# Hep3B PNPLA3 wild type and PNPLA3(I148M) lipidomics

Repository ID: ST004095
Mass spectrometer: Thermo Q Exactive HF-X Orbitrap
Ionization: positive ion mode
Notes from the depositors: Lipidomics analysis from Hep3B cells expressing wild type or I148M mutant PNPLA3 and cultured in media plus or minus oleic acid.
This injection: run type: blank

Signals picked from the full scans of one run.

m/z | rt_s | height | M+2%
722.5882 | 1135 | 1.3e5 | -
552.2437 | 1135 | 1.2e5 | -
784.7279 | 1135 | 1.0e5 | -
630.4784 | 1135 | 9.3e4 | -
651.5715 | 1136 | 1.5e5 | -
792.6019 | 1136 | 1.3e5 | -
457.3498 | 1136 | 1.1e5 | -
272.2218 | 1136 | 1.0e5 | -
243.1954 | 1136 | 8.6e4 | -
949.9179 | 1136 | 8.6e4 | -
493.4741 | 1136 | 1.8e5 | -
740.7044 | 1136 | 1.6e5 | -
682.4866 | 1136 | 1.5e5 | -
424.8964 | 1136 | 1.4e5 | -
407.3330 | 1136 | 1.1e5 | -
1311.1773 | 1136 | 8.6e4 | -
1246.1621 | 1136 | 8.0e4 | -
214.3746 | 1137 | 2.0e5 | -
903.8854 | 1137 | 1.5e5 | -
294.2425 | 1137 | 1.5e5 | -
302.1960 | 1137 | 1.3e5 | -
452.3582 | 1137 | 1.2e5 | -
673.6966 | 1137 | 8.6e4 | -
492.3667 | 1138 | 1.5e5 | -
547.2883 | 1138 | 1.4e5 | -
443.3343 | 1138 | 1.4e5 | -
804.7153 | 1138 | 1.1e5 | -
420.2592 | 1138 | 7.8e4 | -
696.2185 | 1139 | 1.3e5 | -
272.2583 | 1139 | 9.9e4 | -
304.1751 | 1139 | 9.8e4 | -
209.1172 | 1139 | 9.3e4 | -
509.4738 | 1139 | 8.8e4 | -
321.2404 | 1140 | 1.3e5 | -
693.6874 | 1140 | 1.3e5 | -
983.8138 | 1140 | 9.0e4 | -
708.5112 | 1141 | 1.6e5 | -
1041.9288 | 1141 | 1.3e5 | -
280.2633 | 1141 | 1.2e5 | -
266.1382 | 1141 | 1.1e5 | -
805.6084 | 1141 | 1.1e5 | -
369.2984 | 1141 | 1.0e5 | -
254.0312 | 1141 | 9.4e4 | -
741.5781 | 1141 | 9.0e4 | -
353.1357 | 1141 | 8.6e4 | -
537.5083 | 1141 | 8.5e4 | -
982.8620 | 1142 | 1.6e5 | -
211.1692 | 1142 | 1.3e5 | -
204.1230 | 1142 | 1.2e5 | -
1247.1638 | 1142 | 1.2e5 | -
508.9965 | 1142 | 1.1e5 | -
299.2212 | 1142 | 1.1e5 | -
235.1691 | 1142 | 9.3e4 | -
430.3644 | 1142 | 8.8e4 | -
302.7919 | 1142 | 8.6e4 | -
319.2841 | 1143 | 1.4e5 | -
281.1727 | 1143 | 1.3e5 | -
722.5882 | 1143 | 1.1e5 | -
259.1903 | 1143 | 1.0e5 | -
775.6738 | 1143 | 9.9e4 | -
352.3204 | 1143 | 9.5e4 | -
518.3693 | 1143 | 9.0e4 | -
717.6693 | 1144 | 1.4e5 | -
815.7792 | 1144 | 1.3e5 | -
203.0590 | 1144 | 1.3e5 | -
271.1690 | 1144 | 1.2e5 | -
762.6980 | 1144 | 1.1e5 | -
535.5030 | 1144 | 1.1e5 | -
258.2062 | 1144 | 1.0e5 | -
740.6746 | 1145 | 1.5e5 | -
261.9611 | 1145 | 1.4e5 | -
227.1638 | 1145 | 1.2e5 | -
408.3085 | 1145 | 1.0e5 | -
218.1077 | 1145 | 9.4e4 | -
266.1729 | 1145 | 9.2e4 | -
433.3304 | 1146 | 1.4e5 | -
742.6822 | 1146 | 1.1e5 | -
518.2594 | 1147 | 1.5e5 | -
701.5615 | 1147 | 1.1e5 | -
270.2791 | 1147 | 1.1e5 | -
273.0619 | 1147 | 1.0e5 | -
549.5386 | 1147 | 8.9e4 | -
291.2722 | 1148 | 1.1e5 | -
338.2173 | 1148 | 9.5e4 | -
457.3495 | 1149 | 1.1e5 | -
304.1752 | 1149 | 1.0e5 | -
760.2206 | 1149 | 9.5e4 | -
412.3207 | 1149 | 8.5e4 | -
766.6917 | 1150 | 1.7e5 | -
793.7104 | 1150 | 1.6e5 | -
233.1534 | 1150 | 1.5e5 | -
577.5125 | 1150 | 1.4e5 | -
623.5405 | 1150 | 1.4e5 | -
272.2218 | 1150 | 1.4e5 | -
725.5181 | 1150 | 1.3e5 | -
565.5394 | 1150 | 1.2e5 | -
834.7306 | 1150 | 1.1e5 | -
353.2299 | 1150 | 1.0e5 | -
336.3259 | 1150 | 9.1e4 | -
325.2726 | 1150 | 8.3e4 | -
1042.9407 | 1151 | 1.9e5 | -
502.3162 | 1151 | 1.1e5 | -
572.4635 | 1151 | 1.1e5 | -
1021.8318 | 1151 | 1.1e5 | -
540.4110 | 1151 | 8.9e4 | -
748.6788 | 1152 | 1.3e5 | -
681.6852 | 1152 | 1.2e5 | -
377.3259 | 1152 | 1.0e5 | -
258.1699 | 1152 | 8.8e4 | -
409.3711 | 1152 | 1.6e5 | -
457.2719 | 1152 | 1.5e5 | -
327.2012 | 1152 | 1.4e5 | -
254.0309 | 1152 | 1.1e5 | -
535.5029 | 1152 | 9.8e4 | -
737.5460 | 1152 | 9.4e4 | -
271.1901 | 1153 | 1.4e5 | -
293.1736 | 1153 | 1.2e5 | -
554.1756 | 1153 | 1.1e5 | -
864.6247 | 1153 | 9.3e4 | -
265.2161 | 1153 | 8.4e4 | -
607.3910 | 1154 | 1.7e5 | -
740.7052 | 1154 | 1.4e5 | -
439.2306 | 1154 | 1.0e5 | -
287.1465 | 1155 | 1.6e5 | -
255.2317 | 1155 | 1.4e5 | -
995.9108 | 1155 | 1.2e5 | -
983.8140 | 1155 | 1.0e5 | -
792.7069 | 1156 | 1.9e5 | -
595.5087 | 1156 | 1.5e5 | -
239.1275 | 1156 | 1.4e5 | -
216.1957 | 1156 | 1.2e5 | -
308.2429 | 1156 | 1.2e5 | -
452.3582 | 1156 | 1.0e5 | -
386.1960 | 1156 | 1.0e5 | -
710.6919 | 1157 | 1.7e5 | -
818.7256 | 1157 | 1.6e5 | -
722.5274 | 1157 | 1.3e5 | -
820.7139 | 1157 | 1.1e5 | -
999.8755 | 1158 | 1.1e5 | -
621.5992 | 1158 | 9.3e4 | -
1294.1723 | 1159 | 1.8e5 | -
348.2013 | 1159 | 1.1e5 | -
225.1848 | 1159 | 1.1e5 | -
302.2325 | 1159 | 9.8e4 | -
492.3672 | 1160 | 1.2e5 | -
247.1045 | 1160 | 1.2e5 | -
658.6241 | 1160 | 1.0e5 | -
281.1726 | 1160 | 1.0e5 | -
309.2041 | 1160 | 9.8e4 | -
389.2509 | 1160 | 9.7e4 | -
731.5970 | 1160 | 2.0e5 | -
221.1535 | 1160 | 1.6e5 | -
478.3162 | 1160 | 1.4e5 | -
707.0819 | 1160 | 1.3e5 | -
1529.4217 | 1160 | 1.2e5 | -
364.3053 | 1160 | 1.1e5 | -
272.2582 | 1160 | 9.9e4 | -
274.2011 | 1160 | 9.5e4 | -
509.4745 | 1161 | 1.5e5 | -
505.5100 | 1161 | 1.4e5 | -
309.2268 | 1161 | 1.4e5 | -
430.9136 | 1161 | 1.3e5 | -
696.2185 | 1161 | 1.3e5 | -
266.1728 | 1161 | 1.2e5 | -
421.2007 | 1161 | 1.2e5 | -
539.5416 | 1161 | 1.1e5 | -
428.3849 | 1162 | 1.4e5 | -
444.1858 | 1162 | 1.4e5 | -
284.2947 | 1162 | 1.3e5 | -
353.1358 | 1162 | 1.2e5 | -
413.3237 | 1162 | 9.7e4 | -
558.4212 | 1162 | 9.7e4 | -
270.2426 | 1163 | 1.4e5 | -
275.1174 | 1163 | 1.3e5 | -
616.4628 | 1163 | 1.2e5 | -
253.2160 | 1163 | 1.1e5 | -
207.1590 | 1164 | 1.4e5 | -
211.1691 | 1164 | 1.4e5 | -
432.2383 | 1164 | 1.2e5 | -
260.1534 | 1164 | 1.2e5 | -
369.3109 | 1164 | 1.0e5 | -
901.7259 | 1165 | 1.4e5 | -
1041.9285 | 1165 | 1.2e5 | -
273.0619 | 1165 | 1.2e5 | -
686.4392 | 1165 | 1.0e5 | -
761.6488 | 1165 | 9.9e4 | -
540.4109 | 1165 | 9.4e4 | -
252.1805 | 1165 | 8.9e4 | -
248.1239 | 1166 | 1.5e5 | -
630.4783 | 1166 | 1.4e5 | -
1248.1182 | 1166 | 1.3e5 | -
211.0926 | 1166 | 1.3e5 | -
319.2841 | 1166 | 1.2e5 | -
1013.9259 | 1166 | 1.0e5 | -
1043.9473 | 1166 | 1.0e5 | -
518.3689 | 1166 | 9.7e4 | -
259.2057 | 1166 | 9.5e4 | -
483.2721 | 1166 | 9.4e4 | -
447.3451 | 1166 | 9.0e4 | -
283.2259 | 1167 | 1.6e5 | -
237.1848 | 1167 | 1.4e5 | -
223.1692 | 1167 | 1.4e5 | -
218.1386 | 1167 | 1.4e5 | -
439.2304 | 1167 | 1.4e5 | -
533.5409 | 1167 | 1.2e5 | -
348.2016 | 1167 | 1.1e5 | -
906.2586 | 1167 | 1.0e5 | -
395.3556 | 1168 | 1.6e5 | -
271.2266 | 1168 | 1.3e5 | -
552.2436 | 1168 | 1.3e5 | -
452.3577 | 1168 | 1.3e5 | -
294.2425 | 1168 | 1.1e5 | -
300.2896 | 1168 | 9.1e4 | -
464.3573 | 1168 | 1.6e5 | -
333.2997 | 1168 | 1.4e5 | -
807.7250 | 1168 | 1.2e5 | -
261.9610 | 1168 | 9.7e4 | -
707.6363 | 1168 | 9.5e4 | -
1570.3676 | 1169 | 1.7e5 | -
595.5089 | 1169 | 1.5e5 | -
275.1173 | 1169 | 1.2e5 | -
1545.4449 | 1169 | 1.1e5 | -
260.1855 | 1169 | 1.0e5 | -
408.3318 | 1169 | 9.8e4 | -
1007.9445 | 1169 | 9.8e4 | -
288.2532 | 1170 | 1.2e5 | -
898.7760 | 1170 | 1.2e5 | -
312.9882 | 1170 | 9.8e4 | -
722.5883 | 1171 | 1.8e5 | -
335.2203 | 1171 | 1.7e5 | -
262.0501 | 1171 | 1.3e5 | -
999.8732 | 1171 | 1.2e5 | -
302.2322 | 1171 | 1.1e5 | -
235.1690 | 1171 | 1.0e5 | -
542.4260 | 1171 | 9.8e4 | -
281.2950 | 1171 | 9.4e4 | -
327.2013 | 1171 | 8.7e4 | -
973.8667 | 1172 | 1.9e5 | -
675.6576 | 1172 | 1.7e5 | -
797.6879 | 1172 | 1.6e5 | -
204.1230 | 1172 | 1.6e5 | -
878.6406 | 1172 | 1.5e5 | -
689.6372 | 1172 | 1.2e5 | -
303.2317 | 1172 | 9.8e4 | -
243.2066 | 1172 | 9.3e4 | -
266.1729 | 1173 | 1.1e5 | -
679.6044 | 1173 | 9.9e4 | -
806.7229 | 1174 | 1.6e5 | -
424.8964 | 1174 | 1.5e5 | -
660.5161 | 1174 | 1.2e5 | -
372.3213 | 1174 | 1.2e5 | -
274.1881 | 1174 | 1.1e5 | -
535.5028 | 1174 | 1.1e5 | -
725.5180 | 1174 | 1.0e5 | -
299.2580 | 1174 | 1.0e5 | -
722.5276 | 1174 | 1.0e5 | -
1294.1726 | 1175 | 1.7e5 | -
425.3647 | 1175 | 1.5e5 | -
302.1961 | 1175 | 1.2e5 | -
762.5569 | 1175 | 1.1e5 | -
213.1848 | 1175 | 9.3e4 | -
621.5988 | 1176 | 8.4e4 | -
804.7181 | 1176 | 1.1e5 | -
759.5221 | 1177 | 1.3e5 | -
572.4632 | 1177 | 1.2e5 | -
407.3332 | 1177 | 9.3e4 | -
234.2063 | 1178 | 1.8e5 | -
847.8225 | 1178 | 1.5e5 | -
281.2949 | 1178 | 1.2e5 | -
251.1639 | 1178 | 1.0e5 | -
241.1795 | 1178 | 1.0e5 | -
202.1073 | 1178 | 8.9e4 | -
784.7281 | 1178 | 8.2e4 | -
257.1361 | 1179 | 1.7e5 | -
244.1543 | 1179 | 1.4e5 | -
707.0826 | 1179 | 1.4e5 | -
564.6073 | 1179 | 1.3e5 | -
207.1590 | 1179 | 1.3e5 | -
696.2190 | 1179 | 1.2e5 | -
401.3243 | 1179 | 1.0e5 | -
259.1902 | 1179 | 9.9e4 | -
203.0590 | 1180 | 1.6e5 | -
740.7038 | 1180 | 1.6e5 | -
235.1005 | 1180 | 1.3e5 | -
377.3257 | 1180 | 9.4e4 | -
273.0619 | 1180 | 9.4e4 | -
540.4110 | 1180 | 9.3e4 | -
256.1540 | 1180 | 8.3e4 | -
246.1699 | 1181 | 1.9e5 | -
748.6664 | 1181 | 1.6e5 | -
680.5763 | 1181 | 1.1e5 | -
316.2481 | 1181 | 1.0e5 | -
443.3342 | 1182 | 1.6e5 | -
792.6019 | 1182 | 1.2e5 | -
218.1386 | 1183 | 1.2e5 | -
327.2012 | 1183 | 1.2e5 | -
225.1847 | 1183 | 1.1e5 | -
352.3206 | 1183 | 1.1e5 | -
213.1596 | 1183 | 8.9e4 | -
1041.9282 | 1184 | 1.3e5 | -
775.6735 | 1184 | 1.2e5 | -
966.8663 | 1184 | 1.2e5 | -
797.6871 | 1184 | 1.1e5 | -
447.3443 | 1184 | 9.5e4 | -
732.6608 | 1185 | 1.9e5 | -
1749.4790 | 1185 | 1.6e5 | -
825.6932 | 1185 | 1.6e5 | -
299.2213 | 1185 | 1.2e5 | -
204.1229 | 1185 | 1.2e5 | -
233.1533 | 1185 | 1.1e5 | -
906.2586 | 1185 | 1.1e5 | -
269.1745 | 1185 | 9.2e4 | -
847.7556 | 1185 | 1.9e5 | -
647.6458 | 1185 | 1.5e5 | -
302.2323 | 1185 | 1.4e5 | -
280.2635 | 1185 | 1.3e5 | -
255.2317 | 1185 | 1.2e5 | -
258.2064 | 1185 | 1.1e5 | -
224.1492 | 1185 | 9.5e4 | -
493.4742 | 1186 | 1.6e5 | -
833.2407 | 1186 | 1.5e5 | -
710.6931 | 1186 | 1.4e5 | -
822.7458 | 1186 | 1.3e5 | -
681.6853 | 1186 | 1.1e5 | -
658.6244 | 1186 | 1.1e5 | -
253.2160 | 1186 | 1.0e5 | -
799.6782 | 1187 | 1.4e5 | -
520.3327 | 1187 | 1.4e5 | -
267.1951 | 1188 | 1.4e5 | -
651.5722 | 1188 | 1.2e5 | -
389.2505 | 1188 | 1.1e5 | -
558.4208 | 1188 | 1.1e5 | -
1272.1180 | 1189 | 2.0e5 | -
293.2102 | 1189 | 1.3e5 | -
568.4802 | 1189 | 9.3e4 | -
261.9609 | 1189 | 9.2e4 | -
618.6367 | 1189 | 8.6e4 | -
284.2947 | 1190 | 1.3e5 | -
213.0047 | 1190 | 1.2e5 | -
271.2265 | 1190 | 1.0e5 | -
505.0436 | 1190 | 9.7e4 | -
353.1357 | 1190 | 9.0e4 | -
742.6823 | 1190 | 8.9e4 | -
705.5848 | 1191 | 2.0e5 | -
372.3211 | 1191 | 1.4e5 | -
696.2197 | 1191 | 1.3e5 | -
717.6691 | 1191 | 1.2e5 | -
707.0812 | 1191 | 1.2e5 | -
496.3848 | 1191 | 1.2e5 | -
312.9880 | 1191 | 1.2e5 | -
263.1165 | 1191 | 1.1e5 | -
925.7957 | 1192 | 1.6e5 | -
216.1957 | 1192 | 1.4e5 | -
233.1534 | 1192 | 1.2e5 | -
757.6934 | 1192 | 9.9e4 | -
287.1464 | 1193 | 1.6e5 | -
309.2269 | 1193 | 1.6e5 | -
577.5128 | 1193 | 1.4e5 | -
452.3577 | 1193 | 1.1e5 | -
701.6904 | 1194 | 1.9e5 | -
877.7249 | 1194 | 1.5e5 | -
989.8617 | 1194 | 1.4e5 | -
212.1435 | 1194 | 1.3e5 | -
1043.9479 | 1194 | 1.2e5 | -
481.4435 | 1194 | 1.2e5 | -
308.2430 | 1194 | 1.2e5 | -
361.2216 | 1194 | 9.5e4 | -
338.2173 | 1194 | 8.7e4 | -
617.6335 | 1194 | 1.8e5 | -
430.9137 | 1194 | 1.7e5 | -
421.2006 | 1194 | 1.5e5 | -
447.3453 | 1194 | 1.2e5 | -
203.0590 | 1194 | 1.1e5 | -
676.6599 | 1194 | 1.1e5 | -
270.2426 | 1194 | 1.1e5 | -
1030.9298 | 1194 | 9.7e4 | -
711.6402 | 1194 | 8.9e4 | -
816.7178 | 1195 | 1.2e5 | -
483.2716 | 1195 | 1.2e5 | -
252.1805 | 1195 | 9.2e4 | -
313.2360 | 1196 | 1.6e5 | -
409.1982 | 1196 | 1.6e5 | -
277.9100 | 1196 | 9.0e4 | -
681.6854 | 1197 | 1.3e5 | -
443.3341 | 1197 | 1.2e5 | -
673.6950 | 1197 | 1.1e5 | -
748.6741 | 1197 | 1.0e5 | -
259.2056 | 1197 | 9.9e4 | -
762.6985 | 1198 | 1.3e5 | -
239.2004 | 1198 | 1.0e5 | -
302.7914 | 1198 | 1.0e5 | -
701.7292 | 1198 | 9.7e4 | -
679.6043 | 1198 | 9.6e4 | -
552.2436 | 1199 | 1.4e5 | -
321.2402 | 1199 | 1.1e5 | -
835.7558 | 1200 | 1.7e5 | -
645.6629 | 1200 | 1.6e5 | -
218.1079 | 1200 | 1.0e5 | -
704.5439 | 1200 | 8.4e4 | -
463.3534 | 1201 | 1.8e5 | -
